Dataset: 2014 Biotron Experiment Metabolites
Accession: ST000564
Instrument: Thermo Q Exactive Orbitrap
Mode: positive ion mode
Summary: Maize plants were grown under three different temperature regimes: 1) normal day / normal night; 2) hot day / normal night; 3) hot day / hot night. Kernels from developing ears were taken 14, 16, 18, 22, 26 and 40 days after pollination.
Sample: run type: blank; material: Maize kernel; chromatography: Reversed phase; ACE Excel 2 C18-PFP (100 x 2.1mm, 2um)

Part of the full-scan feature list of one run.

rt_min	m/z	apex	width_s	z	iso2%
0.10	82.0531	3.5e7	48	1	-
0.11	134.0714	1.5e7	47	-	-
0.13	81.0458	1.0e7	47	-	-
0.13	80.0379	3.6e6	35	-	-
0.13	92.0379	2.9e6	42	-	-
0.13	107.0608	2.3e6	48	-	-
0.13	94.0530	3.5e7	34	-	-
0.13	85.0403	1.1e7	47	-	-
0.13	79.0301	6.2e6	34	1	-
0.13	93.0453	5.7e6	34	-	-
0.45	124.0822	4.4e6	49	-	-
0.99	81.0458	6.5e6	4	-	-
0.99	79.0301	3.4e6	4	-	-
0.99	93.0453	3.4e6	4	-	-
0.99	80.0379	2.3e6	4	-	-
1.08	92.0379	1.9e6	6	-	-
1.09	149.0822	1.8e7	6	1	-
1.10	123.0791	5.8e7	6	1	-
1.10	135.0797	4.4e7	6	1	-
1.10	82.0531	2.5e7	6	-	-
1.10	94.0531	2.3e7	6	1	-
1.10	161.0823	1.5e7	4	1	-
1.10	134.0713	1.2e7	5	-	-
1.10	120.0560	9.7e6	4	1	-
1.10	85.0403	7.9e6	7	1	-
1.20	81.0457	5.8e6	3	-	-
1.21	123.0791	4.5e7	3	1	-
1.21	135.0796	3.2e7	3	-	-
1.21	82.0532	2.0e7	3	1	-
1.21	94.0531	1.8e7	3	-	-
1.21	149.0821	1.3e7	3	1	-
1.21	161.0823	9.3e6	3	1	-
1.21	134.0713	8.0e6	3	-	-
1.21	85.0402	6.8e6	3	-	-
1.21	120.0560	6.1e6	3	-	-
1.21	79.0301	2.6e6	3	-	-
1.21	80.0379	1.9e6	3	-	-
1.21	93.0452	2.8e6	3	-	-
1.21	136.0833	2.2e6	3	-	-
1.33	134.0713	5.2e6	3	-	-
1.33	123.0791	2.8e7	3	1	-
1.33	135.0797	2.3e7	3	1	-
1.33	149.0822	8.0e6	3	1	-
1.33	161.0823	5.6e6	3	1	-
1.33	120.0560	4.3e6	3	1	4
1.33	82.0533	1.2e7	3	1	-
1.33	94.0533	1.2e7	2	1	-
1.33	85.0403	4.5e6	3	1	1
1.33	81.0457	4.1e6	2	-	-
1.41	123.0791	2.4e7	4	1	-
1.41	135.0796	1.8e7	3	1	-
1.41	82.0532	1.1e7	3	1	-
1.41	94.0531	8.6e6	3	1	-
1.41	149.0821	6.7e6	3	1	-
1.41	134.0713	5.0e6	3	-	-
1.41	161.0823	4.8e6	3	-	-
1.41	85.0402	3.4e6	3	1	1
1.41	120.0560	3.4e6	3	1	4
1.41	81.0457	3.2e6	3	-	-
1.50	123.0791	1.7e7	4	1	-
1.50	135.0797	1.3e7	4	1	-
1.50	94.0532	7.0e6	3	1	-
1.50	149.0822	4.5e6	4	1	-
1.50	161.0824	3.0e6	3	1	-
1.50	81.0458	2.4e6	3	-	-
1.50	120.0561	2.3e6	4	1	4
1.50	82.0532	8.5e6	3	1	-
1.50	85.0403	2.7e6	3	1	1
1.60	123.0791	4.0e7	3	1	-
1.60	82.0532	1.9e7	3	1	-
1.60	135.0796	3.5e7	3	1	-
1.60	94.0532	1.7e7	3	-	-
1.60	161.0823	9.2e6	3	1	-
1.60	134.0713	8.0e6	2	-	-
1.60	120.0560	6.6e6	3	1	3
1.60	85.0403	6.1e6	3	1	-
1.60	81.0457	5.2e6	3	-	-
1.60	93.0452	2.7e6	3	-	-
1.60	79.0301	2.5e6	2	1	-
1.60	149.0822	1.2e7	3	1	-
1.70	123.0791	2.3e7	3	1	-
1.70	149.0822	6.1e6	3	-	-
1.70	161.0823	4.4e6	3	-	-
1.70	81.0457	2.9e6	2	-	-
1.71	82.0533	1.1e7	2	1	-
1.71	85.0403	3.0e6	2	1	1
1.72	134.0713	4.5e6	3	-	-
1.72	135.0797	1.6e7	3	1	-
1.72	94.0532	7.9e6	3	1	-
1.72	120.0561	3.0e6	3	1	5
1.79	134.0712	3.9e6	3	-	-
1.79	123.0791	2.0e7	3	1	-
1.79	82.0532	8.7e6	3	1	-
1.79	94.0533	7.0e6	2	1	-
1.79	149.0821	5.2e6	3	1	-
1.79	161.0822	3.7e6	3	1	-
1.79	120.0560	2.8e6	3	-	-
1.79	81.0457	2.6e6	1	-	-
1.79	85.0402	2.6e6	1	1	2
1.81	135.0796	1.4e7	3	1	-
